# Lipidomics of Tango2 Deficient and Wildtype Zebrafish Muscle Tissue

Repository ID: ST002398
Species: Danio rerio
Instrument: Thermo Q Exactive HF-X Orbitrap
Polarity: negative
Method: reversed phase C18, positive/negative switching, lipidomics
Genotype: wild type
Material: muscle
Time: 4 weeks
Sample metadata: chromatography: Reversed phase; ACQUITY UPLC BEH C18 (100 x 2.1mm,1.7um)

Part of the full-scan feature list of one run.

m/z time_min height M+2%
862.610 14.98 1.2e6 -
703.735 14.98 9.8e5 -
455.014 14.98 2.3e5 -
491.050 14.98 2.1e5 -
437.022 14.98 2.0e5 -
430.994 14.98 1.8e5 -
1000.008 15.01 8.5e5 33
554.841 15.01 2.9e5 -
240.989 15.01 2.3e5 -
375.006 15.01 1.8e5 -
359.013 15.01 1.5e5 -
549.846 15.03 2.1e5 -
862.513 15.03 1.7e5 -
1504.023 15.05 2.0e5 -
209.834 15.05 2.0e5 -
389.004 15.05 1.7e5 -
272.996 15.05 1.6e5 -
308.997 15.05 1.3e5 -
1429.003 15.07 3.1e5 -
385.009 15.07 2.9e5 -
1456.022 15.07 2.9e5 -
569.024 15.07 2.1e5 -
277.008 15.07 1.7e5 -
290.987 15.07 1.6e5 -
394.995 15.07 1.3e5 -
1014.026 15.09 3.3e5 -
420.990 15.09 3.0e5 -
322.993 15.09 2.4e5 -
371.014 15.09 1.5e5 -
441.017 15.09 1.4e5 -
861.055 15.12 3.0e5 -
436.027 15.12 3.0e5 -
1069.077 15.12 2.4e5 -
435.007 15.12 2.3e5 -
432.018 15.12 1.8e5 -
218.911 15.14 3.1e5 -
1481.031 15.14 2.6e5 -
235.926 15.14 2.3e5 -
381.016 15.14 1.6e5 -
355.020 15.14 1.5e5 -
501.016 15.16 3.1e5 -
283.945 15.16 2.1e5 -
736.588 15.16 2.1e5 -
353.003 15.16 1.6e5 -
984.015 15.18 4.1e5 -
1068.072 15.18 3.0e5 -
862.623 15.21 1.0e6 -
390.870 15.21 2.2e5 -
415.001 15.21 2.1e5 -
863.547 15.23 1.0e6 -
1455.014 15.23 4.5e5 -
1427.996 15.23 4.0e5 -
862.541 15.23 2.6e5 -
449.004 15.23 1.8e5 -
451.001 15.23 1.8e5 -
453.017 15.23 1.7e5 -
399.006 15.23 1.7e5 -
273.827 15.23 1.6e5 -
403.020 15.23 1.3e5 -
863.505 15.25 8.7e5 -
228.989 15.25 2.9e5 -
1307.379 15.25 2.4e5 -
297.153 15.25 1.9e5 -
281.002 15.25 1.7e5 -
222.830 15.25 1.6e5 -
323.811 15.27 2.7e5 -
701.514 15.27 2.5e5 -
1082.086 15.27 2.3e5 -
201.802 15.29 1.6e6 -
218.903 15.29 5.9e5 -
790.543 15.29 3.4e5 -
358.994 15.29 2.0e5 -
423.007 15.29 1.8e5 -
326.187 15.29 1.7e5 -
268.985 15.29 1.7e5 -
232.932 15.32 2.2e5 -
878.078 15.32 2.1e5 -
322.993 15.32 1.5e5 -
479.013 15.32 1.2e5 -
1042.057 15.34 7.1e5 -
433.010 15.34 2.3e5 -
747.619 15.34 2.2e5 -
432.991 15.34 1.9e5 -
396.991 15.34 1.6e5 -
745.783 15.36 1.1e6 -
612.040 15.36 2.2e5 -
437.004 15.36 1.9e5 -
271.000 15.36 1.8e5 -
361.009 15.38 2.8e5 -
465.787 15.38 2.6e5 -
1430.011 15.38 2.5e5 -
298.993 15.38 2.0e5 -
336.991 15.38 1.9e5 -
731.767 15.41 5.0e5 -
379.000 15.41 2.3e5 -
417.032 15.41 1.9e5 -
373.009 15.41 1.8e5 -
746.787 15.43 5.1e5 -
519.026 15.43 2.5e5 -
1112.130 15.43 2.2e5 -
